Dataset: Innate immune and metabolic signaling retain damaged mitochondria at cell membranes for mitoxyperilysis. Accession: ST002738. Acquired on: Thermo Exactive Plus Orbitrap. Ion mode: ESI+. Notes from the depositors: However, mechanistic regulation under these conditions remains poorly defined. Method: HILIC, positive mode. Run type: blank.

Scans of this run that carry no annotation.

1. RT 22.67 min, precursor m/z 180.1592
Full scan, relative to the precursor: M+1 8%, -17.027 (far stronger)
#1 120.9649=100
#2 137.9676=23
#3 152.9455=22
#4 74.9977=21
#5 124.8858=21

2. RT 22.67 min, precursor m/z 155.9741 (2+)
#1 132.9581=100
#2 150.9687=75
#3 111.9843=38
#4 70.9578=32
#5 155.9740=10
#6 72.9371=9
#7 88.9683=8
#8 129.9949=6
#9 90.9476=5
#10 173.9846=4

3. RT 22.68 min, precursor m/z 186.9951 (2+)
#1 104.9923=100
#2 88.0215=21
#3 83.0855=3
#4 109.1010=1
#5 115.6924=1
#6 183.8688=1
#7 64.0184=1
#8 89.3688=1
#9 123.4524=1
#10 190.1649=1

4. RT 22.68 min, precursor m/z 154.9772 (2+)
#1 149.9719=100
#2 131.9613=89
#3 113.9637=14
#4 69.9610=11
#5 72.9371=7
#6 167.9825=5
#7 154.9772=4
#8 90.9477=4
#9 113.9506=4
#10 172.9878=3

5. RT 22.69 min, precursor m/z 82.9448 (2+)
#1 55.0546=100
#2 53.0389=3
#3 53.0025=3
#4 56.0497=2

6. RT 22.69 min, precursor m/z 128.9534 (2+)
#1 128.9535=100
#2 62.9819=23
#3 118.9673=9
#4 69.0700=7
#5 59.9304=7
#6 83.0854=6
#7 55.0545=6
#8 114.9715=4
#9 68.9972=2
#10 55.9347=2

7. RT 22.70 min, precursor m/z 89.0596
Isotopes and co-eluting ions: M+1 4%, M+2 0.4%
#1 89.0597=100
#2 72.0444=18
#3 58.0290=13
#4 71.0684=3
#5 53.0823=2

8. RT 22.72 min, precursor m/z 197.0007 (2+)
#1 155.9742=100
#2 150.9688=86
#3 132.9582=85
#4 111.9844=79
#5 173.9848=69
#6 80.9478=23
#7 129.9950=20
#8 70.9579=17
#9 72.9371=5
#10 88.9684=4

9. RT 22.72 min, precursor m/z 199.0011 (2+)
#1 175.9852=100
#2 116.9719=89
#3 131.9954=41
#4 80.9478=35
#5 152.9691=26
#6 157.9746=23
#7 82.9449=17
#8 69.0699=11
#9 134.9585=9
#10 74.0964=8

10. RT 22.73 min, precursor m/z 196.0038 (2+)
#1 149.9719=100
#2 131.9613=83
#3 154.9772=42
#4 172.9879=41
#5 113.0820=6
#6 167.9826=4
#7 110.9876=4
#8 113.9508=4
#9 69.9610=4
#10 155.0928=2

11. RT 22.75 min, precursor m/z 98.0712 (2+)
#1 98.0712=100
#2 81.0447=70
#3 57.0450=35
#4 54.0341=20
#5 71.0604=3
#6 87.0041=1
#7 70.0651=1

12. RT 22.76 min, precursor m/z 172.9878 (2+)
#1 149.9404=100
#2 149.9719=91
#3 131.9614=69
#4 131.9297=58
#5 90.9032=37
#6 172.9881=21
#7 130.9774=16
#8 154.9772=15
#9 148.9879=10
#10 108.9139=8

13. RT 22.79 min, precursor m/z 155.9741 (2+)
#1 150.9688=100
#2 132.9582=90
#3 111.9843=37
#4 70.9579=31
#5 88.9684=10
#6 155.9742=10
#7 129.9950=10
#8 72.9371=8
#9 173.9848=6
#10 90.9476=6

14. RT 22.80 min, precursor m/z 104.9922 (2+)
#1 87.0441=100
#2 95.0491=38
#3 103.0542=24
#4 88.0819=20
#5 69.0335=18
#6 110.0298=17
#7 68.3345=17
#8 106.9062=17
#9 96.9706=16
#10 61.0286=16

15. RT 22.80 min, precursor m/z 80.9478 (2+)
#1 79.0542=100
#2 80.9479=72
#3 53.0390=33
#4 54.0342=28
#5 91.6232=4
#6 98.2010=4
#7 86.8796=4
#8 56.8227=4
#9 86.9553=3
#10 75.2215=3

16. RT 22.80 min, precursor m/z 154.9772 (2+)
#1 149.9720=100
#2 131.9614=67
#3 67.0544=13
#4 109.1013=8
#5 69.9610=7
#6 167.9824=7
#7 172.9879=3
#8 113.9506=3
#9 81.0699=3
#10 154.9772=3

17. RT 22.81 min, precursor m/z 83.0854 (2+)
#1 55.0546=100
#2 83.0855=10
#3 53.0389=3
#4 53.0026=3

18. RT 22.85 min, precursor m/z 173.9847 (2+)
#1 150.9689=100
#2 132.9583=78
#3 131.9742=66
#4 155.9741=60
#5 111.9844=50
#6 173.9848=47
#7 149.9848=45
#8 129.9951=18
#9 90.9476=9
#10 70.9579=8

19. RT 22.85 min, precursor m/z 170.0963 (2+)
#1 170.0964=100
#2 111.0917=15
#3 92.0494=9
#4 93.0572=8
#5 70.0651=2
#6 68.0495=1
#7 153.0698=1

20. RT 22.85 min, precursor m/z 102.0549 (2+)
#1 60.0446=100
#2 60.0810=90
#3 58.0735=71
#4 57.0702=61
#5 74.0601=35
#6 56.0498=32
#7 56.0579=19
#8 102.0548=15
#9 74.0964=8
#10 84.0443=6

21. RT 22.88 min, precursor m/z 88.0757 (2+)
#1 88.0757=100
#2 70.0652=22
#3 60.0446=3
#4 72.9981=3
#5 56.0497=1
#6 71.0685=1

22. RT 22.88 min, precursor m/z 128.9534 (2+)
#1 128.9535=100
#2 62.9819=22
#3 59.9305=21
#4 118.9674=19
#5 69.0700=13
#6 55.0546=11
#7 83.0855=10
#8 83.0491=3
#9 112.0950=3
#10 71.0491=3

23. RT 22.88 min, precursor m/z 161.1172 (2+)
#1 87.0440=100
#2 119.9674=70
#3 118.9673=42
#4 133.0649=35
#5 119.0857=27
#6 154.9647=22
#7 119.9710=20
#8 155.9644=18
#9 105.0700=13
#10 133.1014=12

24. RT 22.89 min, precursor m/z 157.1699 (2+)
#1 157.1700=100
#2 140.1434=67
#3 58.0654=50
#4 111.0077=39
#5 139.0026=24
#6 115.9640=21
#7 62.9819=19
#8 133.9747=13
#9 68.9972=13
#10 97.0647=10

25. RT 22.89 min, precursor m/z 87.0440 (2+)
#1 70.0652=100
#2 87.0441=52
#3 59.0606=9
#4 59.0494=8
#5 69.0336=4
#6 53.0389=2

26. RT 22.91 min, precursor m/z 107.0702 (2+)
#1 89.0597=100
#2 63.0443=15
#3 91.0543=14
#4 79.0541=3
#5 64.6829=3
#6 68.1167=3
#7 83.0924=3
#8 75.6011=3
#9 77.0238=3
#10 75.2147=3

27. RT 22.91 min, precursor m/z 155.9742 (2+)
#1 150.9689=100
#2 132.9583=66
#3 111.9844=36
#4 70.9579=24
#5 88.9684=16
#6 129.9951=10
#7 155.9741=9
#8 173.9847=7
#9 72.9371=6
#10 90.9477=6

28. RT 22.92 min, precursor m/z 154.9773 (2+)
#1 149.9720=100
#2 131.9614=77
#3 67.0544=15
#4 69.9610=10
#5 109.1012=8
#6 167.9826=7
#7 154.9773=4
#8 113.9507=4
#9 81.0699=3
#10 95.0855=3

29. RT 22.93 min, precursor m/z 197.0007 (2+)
#1 150.9689=100
#2 155.9742=89
#3 173.9848=81
#4 111.9844=75
#5 132.9583=68
#6 129.9950=21
#7 70.9579=12
#8 137.0961=8
#9 80.9479=7
#10 95.0856=6

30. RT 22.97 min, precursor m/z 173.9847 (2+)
#1 150.9689=100
#2 132.9581=60
#3 131.9742=41
#4 155.9742=35
#5 149.9848=34
#6 173.9849=30
#7 111.9844=28
#8 132.0808=18
#9 129.9951=8
#10 70.9578=7
